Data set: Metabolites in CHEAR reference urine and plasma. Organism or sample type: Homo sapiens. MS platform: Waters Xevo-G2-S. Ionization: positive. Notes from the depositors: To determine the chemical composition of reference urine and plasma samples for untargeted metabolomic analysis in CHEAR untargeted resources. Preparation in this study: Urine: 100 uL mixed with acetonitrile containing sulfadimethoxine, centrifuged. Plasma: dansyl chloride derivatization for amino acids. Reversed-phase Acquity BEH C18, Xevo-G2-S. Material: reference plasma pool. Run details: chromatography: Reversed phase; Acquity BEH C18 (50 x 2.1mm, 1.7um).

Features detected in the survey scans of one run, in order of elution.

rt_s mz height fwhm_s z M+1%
85 526.115 4.4e2 7 - -
85 832.082 4.2e2 6 - -
86 312.008 1.0e3 6 - -
86 806.105 8.9e2 10 - -
86 421.153 8.5e2 16 - -
86 654.110 7.9e2 5 2 68
86 167.074 7.5e2 34 - -
86 752.682 6.4e2 5 - -
86 813.127 5.9e2 6 - -
86 799.134 5.7e2 5 - -
86 616.074 5.0e2 11 - -
86 194.526 4.1e2 8 - -
87 829.085 1.7e3 5 - -
87 764.176 1.4e3 5 2 75
87 1003.238 1.3e3 16 - -
87 666.613 1.1e3 6 2 62
87 556.045 1.1e3 8 - -
87 278.524 8.4e2 10 - -
87 474.070 8.3e2 9 - -
87 784.156 7.1e2 6 - -
87 791.133 7.1e2 5 2 120
87 831.091 7.1e2 6 - -
87 487.097 6.3e2 5 - -
87 658.618 6.3e2 8 - -
87 547.091 5.7e2 12 - -
87 351.987 5.5e2 9 - -
87 794.145 5.5e2 8 - -
87 917.168 5.4e2 7 - -
87 810.120 5.1e2 5 - -
87 1043.214 4.3e2 8 - -
87 260.032 3.7e2 11 - -
88 1004.245 1.6e3 17 2 93
88 1058.168 1.5e3 9 - -
88 627.657 9.8e2 8 2 73
88 778.174 9.1e2 4 - -
88 600.072 9.1e2 14 - -
88 599.071 7.7e2 20 - -
88 557.053 7.3e2 8 - -
88 1060.176 6.9e2 6 1 74
88 169.088 6.0e2 9 - -
88 657.617 5.1e2 5 - -
88 1155.520 5.0e2 6 - -
88 208.020 4.8e2 6 - -
88 166.066 4.6e2 10 - -
89 648.639 1.3e3 8 - -
89 808.093 1.0e3 9 1 74
89 892.715 6.0e2 11 - -
89 169.087 5.8e2 33 - -
89 1149.507 4.5e2 32 - -
89 130.066 4.4e2 17 - -
89 602.073 3.6e2 8 - -
90 1107.925 8.0e2 6 - -
90 1172.294 7.4e2 10 3 246
90 1017.240 7.1e2 10 - -
90 514.121 5.8e2 5 - -
90 1102.601 5.7e2 12 - -
90 1179.947 5.5e2 6 - -
90 1179.990 4.8e2 5 - -
90 141.056 4.1e2 6 - -
91 1097.608 7.2e2 12 - -
91 783.657 6.2e2 7 - -
91 939.882 5.7e2 6 3 109
91 1011.920 5.6e2 9 - -
91 1091.283 5.5e2 5 - -
91 921.894 4.3e2 5 - -
91 856.195 4.1e2 6 - -
92 1013.254 1.3e3 15 - -
92 1174.631 1.2e3 10 - -
92 291.025 1.0e3 10 - -
92 1095.939 9.4e2 7 - -
92 1094.950 9.0e2 6 - -
92 891.734 8.6e2 7 - -
92 1033.233 6.8e2 9 - -
92 1185.612 5.9e2 5 1 83
92 1181.633 5.2e2 11 - -
92 1192.611 5.2e2 16 - -
92 1129.782 5.0e2 18 2 136
92 601.025 5.0e2 32 - -
92 1088.260 4.4e2 8 - -
92 146.059 3.5e2 8 - -
93 1007.755 9.3e2 11 - -
93 1174.973 9.0e2 8 - -
93 1178.305 7.5e2 11 3 144
93 172.076 6.7e2 22 - -
93 929.234 6.6e2 19 3 149
93 1185.951 4.8e2 11 - -
93 140.050 3.9e2 17 - -
93 197.110 3.7e2 7 - -
93 778.188 2.9e2 4 - -
95 1095.624 9.0e2 20 - -
95 1006.586 8.1e2 8 - -
95 1012.588 8.0e2 15 3 116
95 1025.228 7.0e2 7 - -
95 126.046 6.8e2 26 - -
95 1178.663 5.3e2 13 - -
95 627.645 4.5e2 8 - -
96 1174.300 1.5e3 16 - -
96 1096.616 1.1e3 18 - -
96 1180.961 9.7e2 18 - -
96 1090.937 9.3e2 10 - -
96 1012.917 8.7e2 15 - -
96 882.229 8.6e2 14 2 59
96 1106.911 8.4e2 15 - -
96 892.203 7.8e2 13 - -
96 327.981 7.5e2 31 - -
96 900.208 6.7e2 9 - -
96 127.053 6.7e2 10 - -
96 1019.253 6.6e2 15 - -
96 1102.257 6.3e2 12 - -
96 275.001 4.9e2 23 - -
96 1022.884 4.6e2 5 - -
96 1108.914 4.3e2 9 - -
97 1005.594 1.4e3 10 1 67
97 1179.636 1.2e3 10 1 102
97 1180.306 1.0e3 14 3 117
97 1096.940 9.5e2 20 3 114
97 1097.277 8.9e2 11 - -
97 1131.250 6.5e2 8 - -
97 928.901 6.5e2 17 - -
97 208.018 6.0e2 15 - -
97 851.195 5.9e2 8 - -
97 1158.252 5.6e2 13 - -
97 1023.917 4.5e2 14 3 134
97 1186.963 4.3e2 14 - -
97 1088.913 3.8e2 14 - -
97 1095.583 2.6e2 9 - -
98 890.702 1.5e3 11 - -
98 156.081 1.4e3 17 - -
98 898.695 1.3e3 25 2 88
98 892.220 1.3e3 12 - -
98 1132.786 1.2e3 18 - -
98 541.086 1.0e3 21 - -
98 778.173 8.4e2 4 - -
98 1023.573 8.2e2 16 - -
98 594.228 7.5e2 26 - -
98 929.214 6.5e2 11 - -
98 153.058 6.5e2 27 - -
98 1028.238 6.2e2 13 - -
98 845.548 5.1e2 16 - -
98 935.563 3.7e2 7 - -
99 128.063 1.5e3 27 - -
99 908.183 1.4e3 17 2 55
99 1192.280 1.0e3 12 - -
99 522.607 8.4e2 25 - -
99 939.542 8.4e2 18 3 98
99 420.144 6.4e2 9 - -
99 1141.782 6.2e2 12 2 121
99 1172.921 6.0e2 11 - -
99 1014.265 5.3e2 9 - -
99 1012.267 5.3e2 12 - -
99 474.068 4.8e2 7 - -
99 856.537 4.7e2 6 - -
99 1190.268 4.4e2 17 3 183
100 766.684 1.6e3 23 2 65
100 252.019 1.5e3 10 - -
100 808.104 1.4e3 11 - -
100 170.097 1.1e3 32 - -
100 1107.251 1.0e3 19 3 122
100 1186.290 6.7e2 15 - -
100 1009.246 6.0e2 16 - -
100 1159.244 5.5e2 17 - -
100 855.852 5.3e2 9 - -
100 1011.601 5.0e2 11 - -
100 131.050 4.4e2 12 - -
100 922.239 3.9e2 5 - -
101 656.621 1.4e3 28 - -
101 1179.307 1.3e3 15 - -
101 1032.716 1.3e3 16 2 114
101 1023.897 1.1e3 19 3 121
101 899.686 8.8e2 16 2 67
101 1132.263 8.7e2 10 - -
101 1096.269 8.5e2 8 - -
101 641.161 7.1e2 12 - -
101 1017.753 7.0e2 20 2 90
101 1180.293 7.0e2 12 3 173
101 851.534 5.8e2 7 - -
101 1157.745 5.7e2 16 - -
101 929.559 5.7e2 11 3 117
101 934.556 5.0e2 19 3 139
102 252.109 1.2e3 22 - -
102 1013.585 1.1e3 18 - -
102 1023.228 1.1e3 20 - -
102 780.159 1.1e3 14 - -
102 641.149 9.5e2 23 - -
102 1191.618 8.4e2 7 - -
102 940.219 7.3e2 8 - -
102 523.100 6.8e2 18 - -
102 127.055 6.4e2 20 - -
102 856.856 5.8e2 11 - -
102 940.545 5.7e2 17 3 85
102 397.075 4.1e2 12 - -
102 942.211 3.6e2 11 - -
103 1191.273 9.8e2 16 - -
103 783.129 7.3e2 10 - -
103 908.693 6.4e2 5 - -
103 1024.735 3.5e2 6 - -
104 575.058 1.5e3 21 - -
104 1058.189 1.2e3 8 - -
104 404.055 1.1e3 23 - -
104 1191.935 8.4e2 8 - -
